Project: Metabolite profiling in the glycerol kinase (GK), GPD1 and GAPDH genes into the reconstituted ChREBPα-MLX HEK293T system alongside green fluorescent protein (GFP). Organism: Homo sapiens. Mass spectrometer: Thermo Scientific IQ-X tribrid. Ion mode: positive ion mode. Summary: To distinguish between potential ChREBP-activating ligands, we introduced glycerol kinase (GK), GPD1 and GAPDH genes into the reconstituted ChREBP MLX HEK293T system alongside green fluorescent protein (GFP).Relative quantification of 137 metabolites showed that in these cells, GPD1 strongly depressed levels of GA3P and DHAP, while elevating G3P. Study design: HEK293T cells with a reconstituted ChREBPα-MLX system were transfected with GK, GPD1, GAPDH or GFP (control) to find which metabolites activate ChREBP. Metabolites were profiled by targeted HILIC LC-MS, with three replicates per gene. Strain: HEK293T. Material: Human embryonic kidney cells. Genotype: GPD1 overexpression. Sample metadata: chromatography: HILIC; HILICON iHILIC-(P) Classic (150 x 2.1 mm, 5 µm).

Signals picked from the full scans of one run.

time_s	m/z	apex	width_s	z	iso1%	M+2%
559	906.282	9.5e4	12	-	-	-
559	766.625	8.4e4	9	-	-	-
559	711.866	5.7e4	11	2	131	-
559	362.120	5.7e4	8	-	-	-
559	712.082	4.3e4	16	-	-	-
561	261.037	6.1e5	6	1	6	-
561	243.027	5.3e5	6	-	-	-
561	132.102	5.1e5	175	-	-	-
561	127.039	4.4e5	8	-	-	-
561	830.509	4.0e5	9	-	-	-
561	830.593	3.9e5	11	-	-	-
561	88.112	3.6e5	13	1	8	-
561	90.091	3.6e5	47	-	-	-
561	278.064	3.5e5	6	-	-	-
561	83.060	3.3e5	180	-	-	-
561	176.038	3.2e5	8	-	-	-
561	906.100	3.0e5	6	-	-	-
561	234.109	2.9e5	8	-	-	-
561	830.342	2.8e5	8	3	129	-
561	906.192	2.6e5	6	-	-	-
561	442.148	2.5e5	6	-	-	-
561	98.984	2.5e5	6	-	-	-
561	905.736	2.3e5	6	-	-	-
561	830.425	2.3e5	9	3	136	-
561	766.701	2.2e5	6	-	-	-
561	207.006	2.1e5	6	-	-	-
561	766.856	1.9e5	6	-	-	-
561	766.779	1.8e5	8	-	-	-
561	274.015	1.8e5	6	-	-	-
561	830.927	1.7e5	6	-	-	-
561	298.994	1.5e5	6	-	-	-
561	766.933	1.4e5	8	-	-	-
561	306.077	1.4e5	22	-	-	-
561	830.258	1.4e5	8	-	-	-
561	270.014	1.4e5	6	-	-	-
561	212.165	1.3e5	50	-	-	-
561	279.094	1.3e5	50	-	-	-
561	996.408	1.3e5	12	-	-	-
561	202.181	1.2e5	47	-	-	-
561	375.116	1.2e5	8	-	-	-
561	442.966	1.2e5	6	-	-	-
561	155.011	1.1e5	6	-	-	-
561	283.019	1.1e5	6	-	-	-
561	295.151	1.0e5	14	-	-	-
561	905.644	1.0e5	11	-	-	-
561	712.153	9.8e4	5	-	-	-
561	172.153	9.7e4	239	-	-	-
561	104.103	9.5e4	6	-	-	-
561	115.123	9.5e4	30	-	-	-
561	145.097	9.4e4	11	-	-	-
561	167.082	9.4e4	47	-	-	-
561	333.059	9.2e4	5	-	-	-
561	119.090	9.2e4	47	-	-	-
561	247.167	9.0e4	45	-	-	-
561	767.088	8.5e4	5	-	-	-
561	310.202	8.3e4	25	-	-	-
561	116.073	8.2e4	9	-	-	-
561	712.009	7.7e4	8	-	-	-
561	426.992	7.5e4	6	-	-	-
561	252.988	7.4e4	6	-	-	-
561	767.164	7.3e4	6	-	-	-
561	295.095	7.1e4	6	-	-	-
561	283.123	7.0e4	42	-	-	-
561	226.181	7.0e4	30	-	-	-
561	226.144	6.8e4	47	-	-	-
561	906.374	6.7e4	11	-	-	-
561	352.118	6.4e4	8	-	-	-
561	352.093	6.3e4	8	-	-	-
561	260.186	6.0e4	30	-	-	-
561	996.308	6.0e4	14	2	88	-
561	400.245	5.8e4	9	-	-	-
561	311.091	5.8e4	9	-	-	-
561	468.006	5.8e4	6	-	-	-
561	906.556	5.8e4	6	-	-	-
561	109.029	5.5e4	6	-	-	-
561	996.610	5.5e4	8	-	-	-
561	169.097	5.2e4	47	-	-	-
561	377.168	5.1e4	6	-	-	-
561	143.082	5.0e4	50	-	-	-
561	427.096	4.8e4	6	-	-	-
561	712.297	4.7e4	8	-	-	-
561	219.098	4.7e4	27	-	-	-
561	156.139	4.6e4	20	-	-	-
561	444.990	4.4e4	6	-	-	-
561	359.086	4.2e4	9	-	-	-
561	996.510	4.1e4	16	-	-	-
561	334.082	3.9e4	45	-	-	-
561	139.087	3.9e4	45	-	-	-
561	766.469	3.8e4	12	-	-	-
561	272.154	3.8e4	9	-	-	-
561	383.218	3.7e4	25	-	-	-
561	767.009	3.7e4	22	-	-	-
561	309.218	3.7e4	8	-	-	-
561	111.092	3.5e4	73	-	-	-
561	154.086	3.5e4	22	-	-	-
561	239.149	3.4e4	33	-	-	-
563	337.172	3.8e5	8	-	-	-
563	906.009	2.0e5	11	-	-	-
563	905.918	2.0e5	11	-	-	-
563	319.114	1.5e5	8	-	-	-
